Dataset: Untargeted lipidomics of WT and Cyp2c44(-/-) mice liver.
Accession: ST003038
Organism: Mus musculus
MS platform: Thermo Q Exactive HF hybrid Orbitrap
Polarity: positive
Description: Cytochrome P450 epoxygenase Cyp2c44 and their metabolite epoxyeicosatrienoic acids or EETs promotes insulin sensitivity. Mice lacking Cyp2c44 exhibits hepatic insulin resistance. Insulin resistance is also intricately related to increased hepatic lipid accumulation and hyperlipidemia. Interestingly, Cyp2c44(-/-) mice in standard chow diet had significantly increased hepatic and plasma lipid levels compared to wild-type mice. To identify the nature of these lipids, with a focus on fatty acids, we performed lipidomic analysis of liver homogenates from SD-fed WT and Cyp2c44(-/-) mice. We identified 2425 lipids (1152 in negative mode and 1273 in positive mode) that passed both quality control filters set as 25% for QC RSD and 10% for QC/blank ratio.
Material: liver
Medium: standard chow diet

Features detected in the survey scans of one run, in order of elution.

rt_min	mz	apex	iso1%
5.98	536.3341	6.1e6	30
5.98	408.2303	4.1e6	22
5.98	495.4626	3.1e6	39
5.98	686.4401	2.8e6	-
5.98	438.3792	1.4e6	-
5.98	774.4928	1.3e6	-
5.98	317.2476	1.2e6	-
6.00	658.3656	9.4e6	38
6.00	782.4836	2.1e6	45
6.00	814.4409	1.9e6	-
6.00	620.1252	1.9e6	-
6.00	678.4634	1.8e6	-
6.01	1239.8091	7.1e6	81
6.01	351.3257	6.2e6	28
6.01	466.3290	2.0e6	-
6.01	446.3986	1.6e6	-
6.03	892.4839	1.8e6	51
6.03	513.3180	1.7e6	-
6.03	768.4688	1.6e6	46
6.03	670.4090	1.4e6	-
6.05	494.3239	1.4e6	-
6.05	744.4822	1.2e6	-
6.05	680.4144	1.1e6	-
6.07	426.3938	6.8e6	28
6.07	694.4300	2.2e6	49
6.08	668.4118	2.5e6	-
6.08	526.4464	2.0e6	45
6.08	380.3153	9.8e5	-
6.10	874.5959	1.0e7	50
6.10	708.4205	6.1e6	38
6.10	636.4052	2.8e6	-
6.10	442.3310	2.6e6	-
6.10	438.3929	1.7e6	-
6.10	440.3719	1.6e6	-
6.10	410.3737	1.2e6	-
6.10	540.4443	1.0e6	-
6.10	890.5161	1.0e6	-
6.11	300.2896	8.3e6	20
6.11	644.3931	5.0e6	34
6.11	706.4302	4.0e6	42
6.11	910.5326	3.8e6	46
6.11	322.2716	3.0e6	-
6.11	510.3198	1.6e6	-
6.11	464.3140	1.4e6	-
6.11	718.3976	1.3e6	-
6.11	728.4140	1.2e6	-
6.11	716.4123	1.0e6	-
6.12	828.5028	9.6e6	45
6.12	868.5349	9.4e6	46
6.12	814.5233	7.2e6	37
6.12	496.3398	7.1e6	28
6.12	664.4187	6.5e6	42
6.12	676.4554	5.8e6	35
6.12	678.4349	5.7e6	39
6.12	732.4459	5.4e6	39
6.12	886.5460	5.3e6	46
6.12	848.5650	4.8e6	38
6.12	966.5194	4.5e6	54
6.12	862.5479	4.5e6	56
6.12	444.4045	4.4e6	27
6.12	650.4044	3.9e6	32
6.12	994.5505	3.7e6	56
6.12	896.5676	3.5e6	55
6.12	381.2974	3.2e6	-
6.12	660.4242	3.1e6	32
6.12	826.4864	2.7e6	38
6.12	778.4883	2.5e6	35
6.12	860.5327	2.3e6	51
6.12	850.4846	2.3e6	48
6.12	900.5229	2.3e6	-
6.12	826.5250	2.2e6	47
6.12	810.4920	2.2e6	-
6.12	740.4358	2.1e6	41
6.12	952.5030	2.1e6	51
6.12	796.5136	2.0e6	-
6.12	654.4000	1.9e6	-
6.12	564.3649	1.8e6	-
6.12	758.4609	1.7e6	66
6.12	290.1598	1.6e6	-
6.12	666.4356	1.6e6	-
6.12	494.3613	1.6e6	-
6.12	764.4733	1.6e6	-
6.12	726.4208	1.6e6	-
6.12	936.5451	1.5e6	50
6.12	580.3601	1.5e6	-
6.12	500.4299	1.5e6	-
6.12	692.4502	1.5e6	52
6.12	682.4053	1.5e6	-
6.12	720.4459	1.4e6	-
6.12	770.4615	1.4e6	-
6.12	928.5568	1.4e6	52
6.12	924.4735	1.4e6	-
6.12	750.4581	1.4e6	-
6.12	708.4808	1.3e6	-
6.12	348.2016	1.3e6	-
6.12	528.3874	1.3e6	-
6.12	842.5208	1.3e6	-
6.12	762.4923	1.3e6	-
6.12	714.4350	1.3e6	-
6.12	754.4278	1.3e6	-
6.12	930.5724	1.2e6	-
6.12	788.4723	1.2e6	-
6.12	836.5430	1.2e6	-
6.12	718.4307	1.1e6	-
6.12	852.4990	1.1e6	-
6.12	608.4259	1.1e6	-
6.12	556.4583	1.1e6	-
6.12	844.4980	1.0e6	-
6.12	776.4715	1.0e6	-
6.12	491.3695	1.0e6	-
6.12	794.4981	9.8e5	-
6.12	718.4658	9.8e5	-
6.12	856.5324	9.6e5	-
6.14	854.5568	1.1e7	51
6.14	346.2740	8.3e6	24
6.14	852.5409	7.6e6	53
6.14	844.5363	6.3e6	49
6.14	812.5080	5.9e6	46
6.14	894.5469	5.2e6	37
6.14	884.5297	4.2e6	47
6.14	772.4775	3.5e6	45
6.14	454.3883	3.4e6	30
6.14	812.5461	3.1e6	50
6.14	396.3947	3.0e6	26
6.14	924.5227	2.9e6	54
6.14	662.4038	2.6e6	-
6.14	746.4618	2.5e6	42
6.14	676.4196	2.4e6	-
6.14	836.5058	2.4e6	39
6.14	866.5188	2.3e6	50
6.14	678.4695	2.2e6	-
6.14	422.4103	1.8e6	31
6.14	690.4344	1.8e6	-
6.14	854.5185	1.8e6	40
6.14	284.2584	1.8e6	-
6.14	908.5270	1.7e6	-
6.14	806.5190	1.7e6	-
6.14	914.5782	1.6e6	57
6.14	880.5655	1.6e6	-
6.14	690.3985	1.5e6	-
6.14	832.5710	1.5e6	-
6.14	430.3901	1.5e6	-
6.14	403.2819	1.5e6	-
6.14	688.4181	1.4e6	-
6.14	676.3828	1.3e6	-
6.14	672.3874	1.3e6	-
6.14	700.4177	1.3e6	-
6.14	912.5636	1.2e6	47
6.14	570.4746	1.2e6	-
6.14	397.1826	1.1e6	-
6.14	794.4597	1.0e6	-
6.14	834.4903	1.0e6	-
6.14	786.4570	1.0e6	-
6.14	784.4761	9.6e5	-
6.15	349.2737	9.8e6	24
6.15	652.4379	9.5e6	40
6.15	892.5325	5.6e6	53
6.15	202.2163	5.0e6	-
6.15	876.5340	3.4e6	52
6.15	428.3160	3.3e6	-
6.15	466.3879	2.8e6	-
6.15	381.3360	2.1e6	-
6.15	303.2319	2.0e6	-
6.15	760.4764	1.7e6	-
6.15	850.5261	1.3e6	59
6.15	518.3216	1.3e6	-
6.15	874.5225	1.1e6	-
6.16	554.1760	1.0e7	52
6.16	550.3862	7.9e6	32
6.16	572.3688	4.6e6	-
6.16	901.5262	9.9e5	-
6.18	710.4361	1.7e6	-
6.18	542.4773	1.7e6	38
6.18	660.3869	1.1e6	-
6.18	652.3862	1.0e6	-
6.19	688.4557	9.4e6	40
6.19	878.5422	7.3e6	47
6.19	638.4035	6.5e6	35
6.19	624.3874	4.1e6	36
6.19	458.3838	2.1e6	26
6.19	702.4346	1.7e6	42
6.19	451.3772	1.1e6	-
6.19	814.4429	9.8e5	-
6.21	698.4403	7.6e6	39
6.21	347.2944	3.7e6	-
6.21	658.3662	3.3e6	33
6.21	802.5247	2.1e6	-
6.21	620.3507	1.7e6	-
6.21	620.3628	1.6e6	-
6.22	716.4508	4.1e6	42
6.22	326.3054	4.0e6	21
6.22	285.2213	2.5e6	25
6.22	860.4924	2.0e6	48
6.22	632.4112	1.9e6	46
6.22	722.4612	9.5e5	-
6.24	566.3820	5.9e6	-
6.24	341.3050	2.2e6	-
6.24	400.3783	1.7e6	-
6.24	496.4366	9.9e5	-
6.26	710.4609	1.0e7	40
6.26	808.5710	5.1e6	44
6.26	472.3997	4.2e6	33
6.26	436.3548	3.0e6	-
6.26	421.3674	3.0e6	32
6.26	442.3887	3.0e6	30
6.26	383.3516	2.0e6	-
6.27	696.4466	9.5e6	37
6.27	790.5237	6.6e6	46
6.27	1131.7547	4.3e6	60
6.27	700.4558	4.3e6	41
6.27	1005.6885	4.2e6	50
6.29	524.1558	5.3e6	-
6.31	524.5899	6.7e6	26
6.31	524.1407	5.9e6	-
6.31	521.4089	5.6e6	-
6.31	527.3561	5.4e6	-
6.31	706.5032	3.5e6	36
6.31	1572.0978	2.1e6	-
6.31	506.3606	2.0e6	-
6.31	300.9943	1.5e6	-
6.31	261.9290	1.4e6	-
6.33	1069.7145	4.9e6	62
6.33	440.4089	4.8e6	28
6.33	423.3824	2.5e6	33
6.33	508.3396	1.2e6	-
6.34	816.5395	6.5e6	50
6.34	1145.7715	6.2e6	64
6.34	468.4036	3.5e6	27
6.34	422.3984	2.0e6	-
6.34	1351.8989	1.6e6	-
6.34	725.5801	1.5e6	-
6.34	524.4685	1.3e6	-
6.34	1353.9139	1.2e6	-
6.34	1369.9107	9.8e5	67
6.35	1073.7493	6.7e6	-
6.35	718.3992	4.1e6	38
6.35	472.3998	3.7e6	-
6.35	588.3429	3.1e6	-
6.35	322.2740	2.6e6	24
6.35	838.5219	2.3e6	-
6.35	660.3628	2.2e6	-
6.35	507.4611	1.6e6	-
6.37	758.4591	5.8e6	39
6.37	630.3741	4.0e6	33
6.37	680.4509	2.3e6	-
6.37	660.4237	2.0e6	-
6.37	498.4138	1.9e6	35
6.37	690.4336	1.8e6	-
6.37	760.4760	1.8e6	49
6.37	924.5216	1.8e6	37
6.37	702.4717	1.7e6	-
6.37	722.4978	1.7e6	-
6.37	424.3412	1.5e6	-
6.37	422.4115	9.6e5	-
6.38	736.4771	9.9e6	44
6.38	654.3992	5.2e6	39
6.38	876.5360	3.2e6	-
6.38	668.4143	3.2e6	-
6.38	618.3772	1.8e6	-
6.38	604.3613	1.2e6	-
6.38	748.4792	1.2e6	-
6.38	451.3773	1.1e6	-
6.38	437.3976	9.5e5	-
6.40	712.4558	6.0e6	43
6.40	532.3362	3.0e6	-
6.40	770.5339	2.3e6	49
6.40	592.3601	1.3e6	-
6.40	440.3373	1.1e6	-
6.41	510.3552	7.3e6	31
6.41	453.3932	3.3e6	26
6.41	1005.6887	2.5e6	66
6.41	1047.6625	1.4e6	56
6.43	1444.9551	8.6e6	93
6.43	464.3127	2.6e6	-
6.43	1061.6045	1.1e6	-
6.46	482.2582	1.5e6	-
6.47	481.2472	6.7e6	-
6.47	664.4550	5.0e6	34
6.47	393.2612	2.7e6	-
6.47	672.3860	2.3e6	-
6.47	442.3516	2.3e6	-
6.47	989.6578	1.3e6	-
6.48	678.4712	1.0e7	40
6.48	634.4084	8.8e6	29
6.48	463.3027	8.5e6	-
6.48	774.4926	7.9e6	43
6.48	638.4035	6.9e6	37
6.48	662.4398	5.4e6	40
6.48	714.4713	4.9e6	47
6.48	786.4927	4.8e6	47
6.48	658.4071	3.8e6	39
6.48	441.3210	3.1e6	-
6.48	820.5517	2.7e6	-
6.48	442.3886	2.7e6	-
6.48	388.3053	2.6e6	-
6.48	822.5512	2.5e6	-
6.48	732.4823	2.5e6	43
6.48	684.4244	2.5e6	-
6.48	900.5221	2.4e6	61
6.48	520.2791	2.4e6	-
6.48	875.5159	2.0e6	-
6.48	690.4339	2.0e6	-
6.48	481.3128	1.7e6	-
6.48	818.4928	1.5e6	-
6.48	742.4669	1.4e6	-
6.48	480.3829	1.4e6	-
6.48	720.4817	1.2e6	-
6.48	300.9889	1.2e6	-
6.48	762.5288	1.2e6	-
6.48	510.4514	1.2e6	-
6.49	880.5728	1.0e7	54
6.49	331.2844	9.6e6	-
6.49	666.4335	9.5e6	33
6.49	896.5669	9.5e6	53
6.49	348.3108	9.3e6	-
6.49	644.3927	9.1e6	40
6.49	844.5357	8.9e6	51
6.49	898.5821	8.7e6	46
6.49	576.4027	8.5e6	34
6.49	496.3391	7.7e6	36
6.49	868.5353	7.6e6	52
6.49	298.2741	7.3e6	-
6.49	750.4930	5.5e6	45
6.49	666.4709	5.5e6	-
6.49	414.3940	5.2e6	-
6.49	458.3472	5.0e6	39
6.49	794.4977	5.0e6	44
6.49	802.5249	4.7e6	54
6.49	810.5289	4.6e6	50
6.49	432.3318	4.6e6	-
6.49	886.5443	4.5e6	52
6.49	397.3673	4.2e6	-
6.49	567.3486	4.2e6	-
6.49	914.5772	4.1e6	46
6.49	676.4188	4.0e6	39
6.49	680.4509	3.9e6	34
6.49	612.3666	3.8e6	-
6.49	860.4935	3.8e6	51
6.49	313.2736	3.7e6	-
6.49	686.4027	3.7e6	33
6.49	820.5101	3.5e6	59
6.49	888.5607	3.4e6	47
6.49	894.5479	3.4e6	47
6.49	928.5551	3.3e6	61
6.49	470.4205	3.3e6	33
6.49	850.5236	3.2e6	-
6.49	554.4780	3.0e6	35
6.49	860.5399	2.9e6	49
6.49	912.5611	2.7e6	69
6.49	514.4457	2.5e6	-
6.49	842.5575	2.5e6	46
6.49	606.3767	2.5e6	-
6.49	716.4496	2.5e6	45
6.49	772.4765	2.5e6	-
6.49	392.2278	2.4e6	-
6.49	826.4868	2.3e6	-
6.49	938.5627	2.3e6	-
6.49	748.4503	2.2e6	-
6.49	542.4776	2.1e6	-
6.49	706.4642	2.0e6	-
6.49	834.5305	2.0e6	64
6.49	892.5930	2.0e6	-
6.49	754.4659	2.0e6	-
6.49	842.5198	1.9e6	-
6.49	408.3943	1.9e6	-
6.49	754.5033	1.9e6	-
6.49	692.4499	1.8e6	-
6.49	584.4885	1.8e6	-
6.49	844.4987	1.7e6	-
6.49	840.5370	1.7e6	53
6.49	379.3569	1.6e6	-
6.49	548.3345	1.6e6	-
6.49	714.4349	1.6e6	-
6.49	866.5176	1.5e6	-
6.49	732.4452	1.5e6	-
6.49	408.2230	1.5e6	-
6.49	556.4585	1.3e6	-
6.49	450.2692	1.3e6	-
6.49	858.5425	1.3e6	-
6.49	916.5958	1.3e6	-
6.49	710.4359	1.2e6	-
6.49	746.4613	1.2e6	-
6.49	884.5711	1.1e6	-
6.49	542.4404	1.1e6	-
6.49	922.5725	1.1e6	-
6.49	758.5738	1.1e6	-
6.49	782.4967	1.0e6	-
6.49	586.4689	1.0e6	-
6.49	300.2896	1.0e6	-
6.49	756.5187	1.0e6	-
6.49	718.4288	1.0e6	-
6.49	400.3783	1.0e6	-
6.49	374.2168	9.6e5	-
6.49	568.4586	9.5e5	-
6.50	652.4189	9.6e6	35
6.50	700.4559	9.1e6	42
6.50	694.4661	8.9e6	44
6.50	862.5564	8.8e6	54
6.50	822.5880	8.1e6	48
6.50	738.4707	7.7e6	51
